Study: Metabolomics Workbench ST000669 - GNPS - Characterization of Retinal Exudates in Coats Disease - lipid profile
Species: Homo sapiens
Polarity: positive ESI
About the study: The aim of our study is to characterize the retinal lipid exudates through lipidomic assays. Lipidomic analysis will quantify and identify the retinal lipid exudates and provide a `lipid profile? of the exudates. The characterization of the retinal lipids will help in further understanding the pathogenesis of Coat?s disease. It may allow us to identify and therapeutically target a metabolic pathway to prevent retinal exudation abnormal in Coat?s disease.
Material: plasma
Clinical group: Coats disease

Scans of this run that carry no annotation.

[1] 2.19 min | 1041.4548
mz,intensity
510.3508,100
511.3551,71
553.2504,39
1041.4580,15
493.3417,2
184.0723,2

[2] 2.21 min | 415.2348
mz,intensity
295.1931,100
355.2149,27
313.2033,25
373.2256,7
296.1949,2
119.0859,2
331.2141,2

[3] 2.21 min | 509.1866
mz,intensity
509.1853,100
492.2204,29
436.1593,17
380.1004,13
104.1071,12
223.0535,11
323.0339,11
184.0797,11
379.0943,10
105.1092,10
321.0313,9
397.0484,8
322.0302,7
453.1158,7
435.1574,5
479.1649,4
241.0624,4
86.0950,4
279.1163,3
148.0368,3
147.1144,3
378.0825,2

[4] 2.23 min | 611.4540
mz,intensity
295.1931,100
551.4297,83
313.2043,26
576.4685,19
594.4810,15
355.2192,13
558.4536,9
569.4391,7
280.2333,6
279.2314,5
404.3611,3
373.2234,2
549.3038,2

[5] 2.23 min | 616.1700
mz,intensity
616.1702,100
557.1606,16
337.2351,7
338.2346,6
557.4269,3
336.2194,1
575.4137,1
556.4240,1
441.3147,1
498.1371,1
614.1854,1
614.4967,1
613.4965,1
580.4845,1
317.2109,1

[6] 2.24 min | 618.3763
mz,intensity
618.3740,100
88.1126,27
339.2465,2
340.2534,1
558.4353,1
531.2631,1
576.4514,1

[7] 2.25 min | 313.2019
mz,intensity
295.1948,100
149.0233,37
91.0549,29
313.2029,22
205.0858,8
271.9398,5
225.1120,3
59.0629,3
296.2279,3
71.9556,3

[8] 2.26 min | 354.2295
mz,intensity
295.1906,100
354.2261,55
313.2064,41
336.3300,10
337.3072,6
336.3222,6

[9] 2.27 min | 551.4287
mz,intensity
534.2852,100
295.1921,76
551.4299,56
119.0859,27
313.2066,16
120.0896,15
310.1349,7
121.0924,7
533.2773,6
133.0632,5
413.1706,5
237.1656,5
238.1706,4
400.2103,4
414.1761,4
414.1919,3
265.1383,3
297.1256,3
280.1180,3
134.0685,3
533.3552,3
129.0502,2

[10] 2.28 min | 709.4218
mz,intensity
649.3961,100
649.3627,32
649.4730,21
178.1210,12
650.4099,12
453.1796,10
667.3956,9
393.2406,7
650.3851,7
393.1776,5
709.4203,5
651.4708,5
617.4542,2

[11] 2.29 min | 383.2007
mz,intensity
383.1976,100
119.0850,14
147.1155,6
323.1771,5
83.0503,5
301.2172,5
223.0452,5
211.0552,4
147.0811,4
249.1453,3
159.0167,3
301.1948,2
211.0451,2
327.1185,2
297.1292,2
161.1312,2
135.0249,1
215.0867,1
195.0511,1

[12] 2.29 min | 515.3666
mz,intensity
515.3708,100
411.1682,43
265.1832,17
462.3948,17
455.1849,17
453.1787,15
247.1622,15
498.4492,9
456.2831,7
273.1776,5
429.1902,4
456.3018,3
444.3960,2
104.1080,2
369.1603,2

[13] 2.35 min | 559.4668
mz,intensity
559.4661,100
542.3409,17
317.2102,8
319.2267,6
523.4534,5
541.4708,5
277.2153,4
455.1260,4
506.4463,4
499.3326,3
476.0196,3
439.1953,3
437.2361,3
411.2121,3
517.3073,3
262.2136,3
403.3606,2
349.3155,2
479.2025,2
499.2775,2
455.2503,2
123.1150,2

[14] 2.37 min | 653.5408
mz,intensity
653.5450,100
59.0616,12
552.4412,6
580.2353,4
295.1963,4
337.1976,3
635.4398,3
296.1920,3
355.2119,2
636.2838,2
185.0787,2
123.0922,1
612.4454,1
593.4006,1
593.4512,1
524.1818,1
184.0741,1
636.2540,1
636.2951,1
552.4183,1

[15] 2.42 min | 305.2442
mz,intensity
305.2418,100
259.2326,15
114.0676,8
287.2386,2
69.0715,2
133.0301,1

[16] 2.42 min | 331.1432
mz,intensity
220.1225,100
235.1449,61
150.0248,40
91.0553,34
149.0237,26
313.1425,22
314.1565,17
240.0706,16
281.1078,16
206.0897,15
92.0562,14
314.1392,12
314.3044,12
254.2237,11
233.1355,11
205.0933,10
314.2732,9
129.0662,4
83.0828,3
295.1961,3

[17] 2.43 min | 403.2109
mz,intensity
403.2104,100
321.2040,21
284.2606,6
368.3219,5
386.2993,4
343.1961,4
283.2496,3
343.2837,3
211.0953,2
343.1848,1

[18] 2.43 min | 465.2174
mz,intensity
235.1473,100
331.1458,85
220.1252,42
465.2205,22
237.1585,22
223.1467,18
405.2271,15
403.2374,14
281.1100,13
225.0694,12
299.1184,11
251.1396,10
361.2000,8
119.0841,7
171.1411,7
205.1003,6
313.1314,5
131.0858,5
207.1106,4
197.0735,4
193.0955,4
281.0933,4

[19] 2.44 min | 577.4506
mz,intensity
559.4669,100
321.2099,96
339.2253,18
541.4609,12
185.1207,10
387.1874,7
357.3402,7
541.4306,6
435.3614,6
391.3573,5
375.3665,5
279.2318,5
523.4498,4
457.1838,4
435.3401,4
405.3668,4
95.0876,4
139.1068,3
135.1174,3
559.4984,2
133.0602,2
120.0917,2

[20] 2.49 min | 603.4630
mz,intensity
321.2095,100
339.2195,23
322.2636,4
395.1761,4
483.1709,3

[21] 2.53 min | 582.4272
mz,intensity
524.3679,100
582.4311,20
184.0743,16
506.3642,14
526.1941,6
393.0799,6
526.1734,4
547.4462,3
104.1083,3
538.2438,2
300.2881,2
506.3403,2

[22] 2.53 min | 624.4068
mz,intensity
624.4030,100
562.3214,70
506.2894,27
606.3989,20
59.0633,18
562.8306,5
447.2097,5
606.4266,4
524.3192,3
104.1053,3
606.3641,2
547.2695,2
503.2336,2

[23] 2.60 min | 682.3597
mz,intensity
682.3581,100
637.2999,17
622.3344,10
581.2413,10
652.2966,4
525.1815,3
660.2966,2
337.0224,1
644.2996,1
643.3112,1
562.3071,1
661.3234,1

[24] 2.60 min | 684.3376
mz,intensity
643.3087,100
661.3183,70
684.3323,6
639.3046,3
355.0762,2
219.1720,2

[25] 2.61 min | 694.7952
mz,intensity
694.8043,100
637.3026,89
686.2883,55
581.2394,53
579.5360,38
656.2827,34
59.0620,28
634.4387,22
525.1877,13
654.3273,7
665.2872,4
184.0711,4
693.1207,3
677.4152,3
656.7628,3
638.3120,3
635.4529,3
525.1556,3
656.2505,3
685.9180,2
355.2092,2
457.0949,2

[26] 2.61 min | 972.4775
mz,intensity
637.3013,100
654.3281,29
972.4790,24
581.2388,15
638.3079,3

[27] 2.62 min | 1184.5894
mz,intensity
531.2727,100
1184.5903,40
548.2993,12
397.2008,5
637.3021,5
411.1802,3
119.0857,3

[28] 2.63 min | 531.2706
mz,intensity
531.2730,100
119.0853,61
133.0649,10
397.2000,9
263.1280,8
411.1773,8
307.1174,4
243.1017,3
235.1478,3
261.1148,2
135.0796,1

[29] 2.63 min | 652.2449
mz,intensity
635.2859,100
644.2969,16
579.2256,11
184.0710,6
643.3239,5
579.1967,5
644.3217,3
523.1463,3

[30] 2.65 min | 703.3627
mz,intensity
643.3090,100
661.3172,63
662.2918,24
703.3564,8

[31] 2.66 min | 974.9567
mz,intensity
637.3018,100
974.9584,83
659.2841,70
654.3290,17
638.3058,15
581.2390,14
639.3068,10
640.3110,5
966.4446,4
655.3294,3
582.2445,3
660.2873,3
656.3341,2

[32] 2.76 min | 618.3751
mz,intensity
618.3754,100
88.1128,49
531.2761,7
337.2318,2
338.2324,2
119.0852,2
339.2510,1
340.2506,1

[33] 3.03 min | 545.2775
mz,intensity
435.1670,100
545.2768,36
229.0011,34
183.0404,21
379.0979,11
165.0303,5

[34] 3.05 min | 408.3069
mz,intensity
149.0228,100
250.1756,71
408.3054,61
221.1737,60
266.1693,36
391.2880,28
81.0185,18
167.0345,17
178.1163,11
362.3117,10
206.1482,8
164.1033,8
279.1605,8
220.1657,6
406.2881,6
57.0712,6
248.1551,6
94.0263,6
195.1230,5
150.0894,5
249.1694,5
391.2710,5

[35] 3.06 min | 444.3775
mz,intensity
444.3747,100
59.0617,74
324.2253,23
384.2663,7
409.3433,6
409.3547,5
323.2293,3
315.1693,3
310.2152,3
146.1052,2
227.2023,2
88.1154,2
69.0674,1

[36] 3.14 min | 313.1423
mz,intensity
149.0217,100
91.0544,67
313.1418,26
296.1915,25
205.0853,24
205.0735,4
81.0727,2
295.2299,2
284.9777,2
65.0384,2

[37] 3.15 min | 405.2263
mz,intensity
405.2284,100
323.2307,13
345.2092,6
341.2274,5
59.0633,3
137.1357,2
174.1340,2

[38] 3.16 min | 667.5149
mz,intensity
667.5114,100
323.2240,60
607.4941,55
309.2074,20
341.2352,16
383.2473,10
625.5047,4
327.2171,3
401.2387,1
401.2650,1
359.2478,1
219.1731,1

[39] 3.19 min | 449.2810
mz,intensity
367.2800,100
389.2536,75
315.2315,37
59.0629,32
449.2762,29
389.2679,26
243.0182,24
407.2561,17
329.2504,10
417.1570,9
407.2770,9
361.0889,8
59.0735,7
104.9894,7
213.0179,4

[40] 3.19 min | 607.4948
mz,intensity
323.2245,100
607.4968,72
341.2339,20
547.2249,3
590.3446,2

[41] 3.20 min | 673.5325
mz,intensity
329.2402,100
673.5287,76
613.4970,20
367.2779,19
631.5101,12
389.2585,9
613.4058,5
548.0190,5
560.0620,3
638.1413,3

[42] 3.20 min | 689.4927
mz,intensity
629.4734,100
689.4958,23
405.2267,15
647.4861,9
345.2204,6
630.4692,4
647.4559,3
184.0705,3

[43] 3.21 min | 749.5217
mz,intensity
629.4731,100
689.4968,78
749.5110,47
405.2255,28
465.2527,24
647.4846,10
707.5067,9
615.4695,8
689.4469,6
405.3660,5
437.2536,4
309.2131,3
647.5111,3
630.4812,3
409.2331,3
483.2516,3
405.3901,3
707.4814,2
423.2247,2
630.4452,2

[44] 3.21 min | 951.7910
mz,intensity
667.5145,100
951.7843,24
607.4919,20
891.7625,13
323.2241,8
309.2081,3
341.2371,2
685.5322,2
625.4949,2

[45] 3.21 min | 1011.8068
mz,intensity
667.5132,100
1011.7985,47
951.7820,24
727.5350,7
685.5207,4
309.2054,4
727.5610,3
891.7681,2
668.5037,2
727.5065,2
607.4907,2
443.2703,2

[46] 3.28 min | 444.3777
mz,intensity
444.3758,100
59.0622,80
324.2276,34
323.2230,16
342.2435,11
409.3968,7
384.2563,6
315.1741,5
384.2418,4
310.2095,4
383.2472,4
427.2868,3
409.3521,2

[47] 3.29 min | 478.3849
mz,intensity
88.1124,100
443.3349,8
460.1946,6
283.2567,5
355.2183,4

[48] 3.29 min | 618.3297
mz,intensity
618.3273,100
88.1157,6
498.1835,2
601.3488,1
228.2684,1
173.0435,1
337.2374,1
600.4268,1

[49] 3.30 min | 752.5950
mz,intensity
408.3057,100
391.2793,90
221.1745,35
250.1750,30
266.1717,21
362.3020,16
149.0219,16
690.5000,14
279.1547,12
167.0300,12
752.6053,11
220.1654,10
367.2723,7
294.1644,6
616.4636,5
407.3044,5
261.1445,5
345.3134,5
222.1791,4
249.1701,4
206.1479,4
708.5242,3

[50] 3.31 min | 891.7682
mz,intensity
607.4871,100
323.2234,55
891.7645,47
607.4616,37
341.2430,19
625.5161,15
787.5039,12
831.4507,10
547.3105,8
547.4276,6
787.4904,5
184.0759,4
769.4640,2

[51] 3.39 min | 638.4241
mz,intensity
638.4233,100
59.0622,25
582.2752,12
354.1906,4
526.2074,3
353.1869,3
393.0828,2
581.2635,1
394.0860,1
578.1876,1
165.0305,1
337.0221,1
525.2090,1
581.2415,1

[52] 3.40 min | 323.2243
mz,intensity
323.2251,100
262.9772,11
158.9967,6
159.0318,4
56.9679,2
239.1676,2
104.9944,2
137.0252,1
98.9735,1
219.0556,1
183.0596,1

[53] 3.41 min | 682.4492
mz,intensity
682.4514,100
637.3444,35
665.3350,28
59.0628,11
237.1643,6
531.2827,6
411.1777,6
119.0818,6
133.0646,6
665.3071,6
531.2543,5
353.1937,4
665.3818,3
397.1950,2
337.2828,2
324.1856,2
307.1154,2
622.4875,2
581.2587,2
581.2893,2
192.1055,2
279.1223,1

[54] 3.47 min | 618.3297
mz,intensity
618.3297,100
88.1126,31
506.1988,6
228.2703,1
149.0249,1

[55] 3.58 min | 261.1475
mz,intensity
98.9758,100
158.9979,41
99.9796,35
160.0000,29
159.0332,27
141.0048,22
201.0270,21
140.0009,21
201.0689,16
220.0546,14
219.0556,10
160.0399,8
116.9847,8
200.9700,6
54.9852,5
244.1535,4
200.0596,4
199.0753,4
177.0032,3
141.0372,3
183.1006,2
180.9812,2

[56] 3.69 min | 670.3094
mz,intensity
653.2767,100
597.2151,27
670.3041,15
541.1553,9
653.3555,3

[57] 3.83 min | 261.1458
mz,intensity
98.9752,100
99.9786,67
160.0020,53
140.0045,46
160.0374,32
158.9948,29
141.0063,26
142.0399,24
159.0350,15
201.0202,9
201.0150,7
177.0034,6
201.0662,4
178.0184,4
141.0366,4
93.0713,3
178.0438,2

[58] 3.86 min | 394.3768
mz,intensity
59.0630,100
394.3727,49
151.0272,29
150.0267,24
149.0237,20
377.3267,18
195.1230,8
169.0407,6
152.0318,6
281.1540,5
376.2931,4
377.3041,4
89.0596,3
57.0712,3
195.1358,2
168.0379,2
359.2854,2

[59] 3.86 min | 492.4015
mz,intensity
102.1281,100
492.4019,28
475.2975,13
363.1693,9
419.2372,7
251.0458,5
307.1096,4
433.2686,3
163.0128,3

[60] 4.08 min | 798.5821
mz,intensity
391.2826,100
149.0227,24
798.5781,11
279.1581,10
167.0334,7
261.1472,4
408.3113,3
113.1325,2

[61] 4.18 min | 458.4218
mz,intensity
88.1131,100
458.4151,73
398.2947,52
416.3084,15
173.0435,7
286.1715,6
339.3250,6
155.0293,6
174.0456,5
285.1700,4
397.2933,4
441.3303,4
397.3025,4
324.2308,4
441.3664,2
417.2609,2
147.1110,2
398.3404,2
208.0874,2
256.9720,2

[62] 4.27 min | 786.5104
mz,intensity
786.5121,100
184.0726,17
59.0625,7
396.2868,3
413.2650,1

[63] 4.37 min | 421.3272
mz,intensity
257.0000,100
421.3280,86
256.9643,79
338.9648,64
313.9960,49
198.9546,46
275.0103,45
300.9936,35
356.0884,33
214.9516,29
356.9700,28
326.0406,27
386.3521,27
262.9798,24
154.9334,21
274.9749,19
313.0042,16
403.3569,16
255.9810,13
404.2357,10
180.9767,9
298.0117,9
